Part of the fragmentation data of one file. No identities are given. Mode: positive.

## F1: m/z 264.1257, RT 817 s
(214.9429 19) / (226.0991 15) / (227.1074 14) / (233.1072 14) / (234.1138 30) / (235.1210 6) / (241.1230 100) / (242.1302 16)

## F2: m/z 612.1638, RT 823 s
(59.0611 4) / (73.0475 4) / (91.0579 5) / (223.0636 24) / (225.0432 26) / (281.0515 14) / (285.0102 13) / (299.0617 100) / (300.0624 5) / (355.0706 23)

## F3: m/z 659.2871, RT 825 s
(98.0717 4) / (112.0871 4) / (141.1135 37) / (142.1171 10) / (223.1978 3) / (223.2103 4) / (457.2029 45) / (457.2384 4) / (458.2082 11) / (459.2147 5) / (471.2180 100) / (472.2216 4) / (485.2336 46) / (486.2388 4) / (490.2368 4) / (501.2273 4) / (513.2278 29) / (545.2549 11) / (573.2505 29) / (599.2635 10)

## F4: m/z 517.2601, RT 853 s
(80.8924 1) / (123.1171 1) / (127.0667 1) / (134.1771 1) / (310.9564 1) / (389.4163 1) / (425.7402 1) / (444.2310 1) / (457.2371 1) / (458.2467 5) / (517.2599 100)

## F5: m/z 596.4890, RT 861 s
(57.0706 99) / (59.9310 6) / (79.0044 8) / (130.1189 7) / (137.0961 10) / (155.8045 8) / (164.9886 8) / (165.0911 46) / (179.1065 9) / (207.1015 100) / (210.8428 7) / (223.0206 15) / (223.0325 17) / (224.1884 7) / (225.1120 79) / (244.9370 7) / (261.3100 9) / (291.1455 7) / (399.8431 8)

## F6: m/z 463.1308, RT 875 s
(51.9146 8) / (83.0588 8) / (122.0226 9) / (162.0382 10) / (163.8103 9) / (172.8589 9) / (217.0647 43) / (217.0780 100) / (303.0988 18) / (363.0019 14) / (444.4342 10)

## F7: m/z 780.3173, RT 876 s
(107.0497 4) / (133.0650 4) / (135.0806 100) / (211.1118 15) / (218.7833 5) / (251.1431 73) / (255.1017 52) / (295.1328 55) / (461.2484 4)

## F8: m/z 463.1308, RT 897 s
(89.8904 21) / (223.2483 100) / (258.8970 22) / (368.3167 24)

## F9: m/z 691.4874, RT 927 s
(365.1328 3) / (395.2158 4) / (421.1942 100) / (422.1977 6)

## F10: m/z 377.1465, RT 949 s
(163.0326 11) / (164.0406 6) / (165.0480 4) / (223.1527 13) / (223.1638 4) / (311.1251 13) / (317.1265 5) / (319.1409 6) / (347.1360 100) / (348.1375 4)

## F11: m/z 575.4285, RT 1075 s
(63.9131 6) / (190.0082 6) / (223.2180 25) / (285.2428 11) / (291.1927 78) / (366.6743 6) / (449.5183 7) / (575.4219 100)
